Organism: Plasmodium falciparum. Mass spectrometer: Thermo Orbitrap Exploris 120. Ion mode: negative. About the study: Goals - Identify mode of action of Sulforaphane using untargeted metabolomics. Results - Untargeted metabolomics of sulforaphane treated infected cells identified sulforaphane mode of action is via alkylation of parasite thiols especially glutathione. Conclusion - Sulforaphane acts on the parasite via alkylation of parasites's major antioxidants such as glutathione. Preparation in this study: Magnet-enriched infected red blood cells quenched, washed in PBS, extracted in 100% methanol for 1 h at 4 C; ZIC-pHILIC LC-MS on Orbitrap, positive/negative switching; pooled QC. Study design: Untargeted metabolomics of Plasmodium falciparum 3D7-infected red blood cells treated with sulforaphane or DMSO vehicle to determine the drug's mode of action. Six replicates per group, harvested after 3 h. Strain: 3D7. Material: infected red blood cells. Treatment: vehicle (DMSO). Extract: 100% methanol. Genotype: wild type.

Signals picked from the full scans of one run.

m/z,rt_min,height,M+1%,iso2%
479.182,8.19,9.4e4,-,-
237.137,8.19,8.3e4,-,-
103.999,8.21,1.7e5,-,-
300.095,8.21,1.3e5,-,-
237.131,8.21,1.3e5,-,-
693.430,8.21,1.0e5,-,-
143.108,8.22,1.6e5,-,-
101.061,8.22,1.1e5,-,-
371.066,8.22,9.4e4,-,-
127.897,8.22,8.6e4,-,-
366.134,8.22,7.8e4,-,-
329.249,8.22,7.2e4,-,-
299.202,8.24,1.4e5,-,-
240.084,8.24,1.3e5,-,-
189.132,8.24,7.3e4,-,-
237.079,8.26,5.6e5,-,-
91.040,8.26,3.2e5,-,-
475.213,8.26,2.7e5,-,-
140.072,8.26,7.0e4,-,-
123.902,8.27,5.3e5,-,-
237.106,8.27,4.6e5,-,-
191.020,8.27,1.7e5,-,-
297.047,8.27,1.7e5,-,-
641.091,8.27,1.3e5,-,-
79.958,8.27,7.5e4,-,-
691.424,8.29,4.9e5,-,-
165.041,8.29,2.7e5,-,-
125.899,8.29,1.3e5,-,-
134.865,8.29,8.0e4,-,-
183.103,8.29,6.8e4,-,-
299.092,8.30,7.4e5,-,-
655.298,8.30,2.1e5,38,-
716.288,8.30,1.0e5,-,-
952.391,8.32,4.7e5,-,-
417.199,8.32,2.1e5,-,-
79.958,8.32,2.1e5,-,-
954.388,8.32,1.4e5,-,-
93.020,8.32,9.3e4,-,-
738.508,8.32,8.0e4,-,-
132.868,8.32,7.5e4,-,-
79.957,8.33,3.4e5,-,-
692.427,8.33,2.5e5,-,-
125.900,8.33,1.9e5,-,-
548.321,8.33,1.2e5,-,-
329.249,8.33,8.1e4,-,-
99.009,8.33,7.0e4,-,-
237.103,8.35,7.6e5,-,-
475.208,8.35,2.4e5,-,-
475.167,8.35,2.4e5,-,-
110.025,8.35,7.2e4,-,-
90.010,8.36,7.8e4,-,-
237.074,8.38,2.7e5,-,-
237.117,8.38,2.0e5,-,-
475.219,8.38,1.2e5,-,-
237.135,8.38,1.0e5,-,-
184.098,8.38,6.7e4,-,-
257.240,8.39,1.2e5,-,-
237.034,8.39,8.1e4,-,-
237.108,8.41,2.8e5,-,-
122.976,8.41,1.6e5,-,-
475.172,8.41,1.4e5,-,-
237.057,8.41,1.2e5,-,-
241.092,8.41,1.1e5,-,-
463.260,8.44,3.9e5,-,-
144.965,8.44,1.8e5,-,-
129.092,8.44,7.4e4,-,-
547.317,8.45,4.1e5,-,-
996.670,8.45,6.9e4,-,-
165.041,8.47,2.3e5,-,-
692.437,8.47,1.4e5,-,-
611.272,8.47,1.1e5,-,-
689.389,8.48,1.3e5,-,-
91.030,8.48,1.1e5,-,-
373.173,8.48,9.5e4,-,-
441.166,8.50,4.7e5,17,-
111.020,8.50,3.7e5,-,-
925.380,8.50,7.6e4,-,-
185.075,8.50,7.2e4,-,-
863.566,8.50,6.7e4,-,-
260.133,8.51,1.1e5,-,-
352.064,8.51,1.1e5,-,-
267.073,8.53,3.3e5,-,-
384.144,8.53,2.2e5,16,-
498.232,8.53,1.9e5,-,-
471.176,8.53,1.5e5,-,-
568.266,8.53,1.0e5,-,-
544.175,8.53,9.4e4,-,-
330.167,8.53,8.3e4,-,-
509.747,8.53,6.7e4,-,-
371.157,8.53,6.7e4,-,-
735.273,8.54,2.4e5,34,-
505.172,8.54,1.4e5,23,-
513.147,8.54,1.4e5,-,-
924.377,8.54,1.3e5,-,-
524.177,8.54,7.5e4,-,-
139.007,8.54,6.6e4,-,-
592.269,8.56,3.0e5,28,-
165.041,8.56,2.5e5,-,-
190.583,8.56,1.3e5,-,-
570.245,8.56,8.5e4,-,-
